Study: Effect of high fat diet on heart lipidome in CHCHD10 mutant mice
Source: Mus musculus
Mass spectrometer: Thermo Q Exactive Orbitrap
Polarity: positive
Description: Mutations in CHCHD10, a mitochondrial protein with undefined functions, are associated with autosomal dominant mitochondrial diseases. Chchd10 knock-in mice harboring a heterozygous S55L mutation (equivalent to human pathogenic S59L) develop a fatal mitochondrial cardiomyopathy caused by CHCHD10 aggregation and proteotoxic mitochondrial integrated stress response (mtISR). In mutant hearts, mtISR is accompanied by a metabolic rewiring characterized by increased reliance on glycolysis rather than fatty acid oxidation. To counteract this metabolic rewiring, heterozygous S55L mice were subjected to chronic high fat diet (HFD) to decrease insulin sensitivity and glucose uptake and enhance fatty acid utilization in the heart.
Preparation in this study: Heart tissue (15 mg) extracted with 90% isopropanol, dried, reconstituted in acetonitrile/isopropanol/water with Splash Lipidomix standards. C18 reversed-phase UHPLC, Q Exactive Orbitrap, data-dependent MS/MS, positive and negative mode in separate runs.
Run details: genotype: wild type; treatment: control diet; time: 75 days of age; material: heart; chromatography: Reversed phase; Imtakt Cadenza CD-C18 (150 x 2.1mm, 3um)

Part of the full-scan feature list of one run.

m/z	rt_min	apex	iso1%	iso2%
870.9680	1.99	4.7e5	-	-
614.9317	1.99	4.4e5	-	-
682.0858	1.99	4.3e5	-	-
886.9421	1.99	4.3e5	-	-
888.9404	1.99	4.3e5	-	-
908.9253	1.99	4.2e5	-	-
582.9846	1.99	4.2e5	-	-
664.0348	1.99	4.0e5	-	-
295.0466	1.99	4.0e5	-	-
813.0279	1.99	3.9e5	-	-
703.9875	1.99	3.9e5	-	-
864.9610	1.99	3.9e5	-	-
522.1194	1.99	3.6e5	-	-
833.0121	1.99	3.5e5	-	-
400.0277	1.99	3.5e5	-	-
745.9542	1.99	3.5e5	-	-
332.0958	1.99	3.4e5	-	-
567.0578	1.99	3.3e5	-	-
426.0689	1.99	3.2e5	-	-
692.0718	1.99	3.2e5	-	-
730.0273	1.99	3.2e5	-	-
690.8433	1.99	3.1e5	-	-
583.0312	1.99	3.1e5	-	-
375.9853	1.99	3.0e5	-	-
725.9699	1.99	3.0e5	-	-
480.1229	1.99	3.0e5	-	-
258.0636	1.99	3.0e5	-	-
426.1156	1.99	2.9e5	-	-
795.1052	1.99	2.9e5	-	-
799.8833	1.99	2.8e5	-	-
666.1118	1.99	2.6e5	-	-
620.9872	1.99	2.6e5	-	-
545.0290	1.99	2.5e5	-	-
791.0464	1.99	2.4e5	-	-
833.0586	1.99	2.2e5	-	-
910.9218	1.99	2.2e5	-	-
269.0873	2.01	4.1e6	10	-
507.1203	2.01	6.0e5	-	-
315.1421	2.01	4.7e5	-	-
264.1425	2.01	4.4e5	-	-
438.1124	2.01	4.3e5	-	-
470.0136	2.01	4.3e5	-	-
415.1564	2.01	3.9e5	-	-
284.0983	2.01	3.6e5	-	-
652.4098	2.01	3.3e5	26	-
629.3131	2.01	3.1e5	-	-
253.0317	2.01	2.9e5	-	-
503.0608	2.01	2.7e5	-	-
644.1306	2.01	2.6e5	-	-
829.0021	2.01	2.5e5	-	-
724.0957	2.01	2.2e5	-	-
400.1567	2.02	3.5e6	15	-
276.1799	2.02	1.4e6	14	-
575.1236	2.02	1.0e6	24	-
608.3840	2.02	4.7e5	31	-
585.2870	2.02	4.0e5	-	-
673.3391	2.02	2.6e5	-	-
520.3320	2.04	7.7e5	31	-
564.3578	2.04	6.8e5	29	-
497.2348	2.04	6.2e5	29	-
541.2611	2.04	5.7e5	28	-
537.1676	2.04	2.2e5	-	-
476.3058	2.06	1.1e6	22	-
432.2804	2.06	9.7e5	21	-
388.2531	2.06	9.4e5	17	-
365.1565	2.06	9.4e5	-	-
409.1824	2.06	8.3e5	-	-
453.2087	2.06	7.5e5	27	-
443.0816	2.06	6.4e5	12	-
302.1955	2.06	3.3e5	-	-
371.2268	2.06	2.4e5	-	-
344.2271	2.08	7.1e5	18	-
321.1303	2.08	6.5e5	-	-
277.1042	2.08	4.3e5	-	-
300.2010	2.08	4.0e5	-	-
345.0773	2.10	2.6e5	-	-
304.2112	2.12	1.9e6	17	-
298.0962	2.12	6.7e5	14	4
258.0733	2.12	4.5e5	-	-
632.3838	2.12	2.5e5	33	-
317.0925	2.14	3.5e5	-	-
588.3579	2.14	2.6e5	37	-
361.1385	2.14	2.5e5	18	-
544.3318	2.16	3.5e5	30	-
500.3056	2.16	3.5e5	24	-
690.4254	2.16	2.8e5	33	-
359.1029	2.18	9.2e5	13	9
646.3995	2.18	4.8e5	26	-
456.2793	2.18	2.5e5	20	-
409.2707	2.18	2.3e5	-	-
602.3735	2.20	6.7e5	29	-
330.2268	2.20	3.0e5	21	-
558.3474	2.22	7.4e5	26	7
535.2507	2.22	2.3e5	28	-
514.3214	2.24	7.3e5	29	5
470.2952	2.24	7.0e5	19	-
310.2006	2.24	3.0e5	20	-
426.2688	2.26	3.6e5	25	-
403.1720	2.28	2.1e5	22	-
615.4026	2.30	3.0e5	28	-
802.4775	2.30	2.6e5	37	-
345.1304	2.32	3.3e5	20	-
758.4518	2.32	3.0e5	42	-
332.2424	2.34	1.2e6	20	-
772.4671	2.34	2.9e5	37	13
714.4254	2.34	2.8e5	36	15
816.4933	2.34	2.3e5	-	-
860.5193	2.34	2.2e5	39	-
728.4411	2.36	2.3e5	42	-
399.1439	2.46	6.4e5	-	-
358.2585	2.54	4.5e5	21	-
282.1462	2.56	2.4e5	15	-
384.2740	2.79	2.7e5	20	-
360.2740	2.81	1.7e6	21	3
386.2893	3.22	1.5e6	21	-
416.2577	3.22	4.8e5	26	-
342.2632	3.24	5.4e5	22	-
398.2402	3.28	5.7e5	-	-
414.2141	3.28	5.1e5	-	-
505.4099	3.28	4.2e5	-	-
449.3475	3.30	4.2e6	24	4
768.5363	3.30	1.4e6	49	-
327.0072	3.30	6.9e5	-	-
491.3939	3.30	4.2e5	-	-
394.2683	3.32	8.6e5	19	-
329.0043	3.32	6.1e5	-	-
435.3321	3.32	5.5e5	-	-
412.3046	3.38	5.6e5	29	-
344.2787	3.46	7.3e5	19	-
583.2539	3.54	7.8e5	42	10
343.2947	3.56	3.3e5	23	-
388.3049	3.69	1.6e6	22	3
288.2527	3.69	1.2e6	17	2
432.2502	3.75	8.0e5	24	5
425.1482	3.75	4.7e5	22	6
409.1742	3.75	2.4e5	24	-
387.1924	3.77	1.7e6	22	3
370.2947	3.91	3.7e5	20	3
368.2791	4.03	3.1e5	26	-
414.3208	4.10	9.8e5	25	3
392.2538	4.14	9.1e5	21	4
493.3743	4.14	6.6e5	31	5
645.3027	4.24	2.1e5	34	9
385.2731	4.26	3.9e5	27	-
583.2544	4.28	2.2e5	42	12
570.2820	4.30	2.9e6	33	7
478.3210	4.30	1.4e6	37	7
592.2639	4.30	4.7e5	30	5
566.3234	4.32	6.1e5	32	7
370.2945	4.38	5.4e5	17	-
440.3361	4.42	8.7e5	26	-
542.3233	4.42	4.1e5	37	7
621.3022	4.44	4.0e6	33	8
643.2841	4.44	2.1e6	33	8
603.2917	4.44	1.6e6	31	8
638.3287	4.44	8.0e5	34	7
464.3362	4.44	7.5e5	30	5
665.2659	4.44	5.3e5	38	8
659.2533	4.44	4.5e5	34	14
280.2628	4.44	4.3e5	16	-
298.2734	4.46	2.9e5	21	-
437.3730	4.48	3.0e5	30	3
546.2816	4.50	2.6e5	34	5
337.2730	4.55	5.4e5	23	-
597.3027	4.55	3.2e5	27	6
372.3096	4.69	1.5e6	26	3
468.3080	4.69	9.0e5	25	4
518.3237	4.73	2.5e6	28	5
288.2528	4.75	2.3e6	17	2
310.2348	4.75	7.5e5	19	2
396.3103	4.79	3.3e5	23	-
466.3519	4.94	6.0e5	-	-
509.2867	4.94	2.8e5	-	-
371.3259	4.94	2.7e5	21	-
473.3446	4.94	2.2e5	-	-
337.2730	4.96	1.1e6	-	-
417.3395	4.96	6.8e5	-	-
652.2908	5.00	1.2e6	-	-
495.3258	5.00	9.2e5	-	-
675.2977	5.00	7.3e5	-	-
472.3412	5.00	6.1e5	-	-
363.2882	5.00	3.0e5	-	-
303.6461	5.00	2.7e5	-	-
550.3275	5.02	3.0e6	31	-
1173.6231	5.02	1.3e6	66	-
587.3119	5.02	1.1e6	70	-
658.3076	5.02	9.2e5	26	-
490.2898	5.02	3.0e5	-	-
422.3253	5.03	9.7e5	-	-
699.4079	5.03	7.7e5	-	-
1162.6299	5.03	6.6e5	-	-
668.2633	5.03	2.4e5	-	-
416.3357	5.05	2.7e6	-	-
710.2774	5.05	7.0e5	-	-
723.4435	5.05	4.6e5	-	-
398.3253	5.07	1.4e6	27	-
670.2622	5.07	3.4e5	-	-
349.0534	5.09	3.6e5	-	-
371.0351	5.09	2.2e5	-	-
756.5434	5.11	2.4e5	-	-
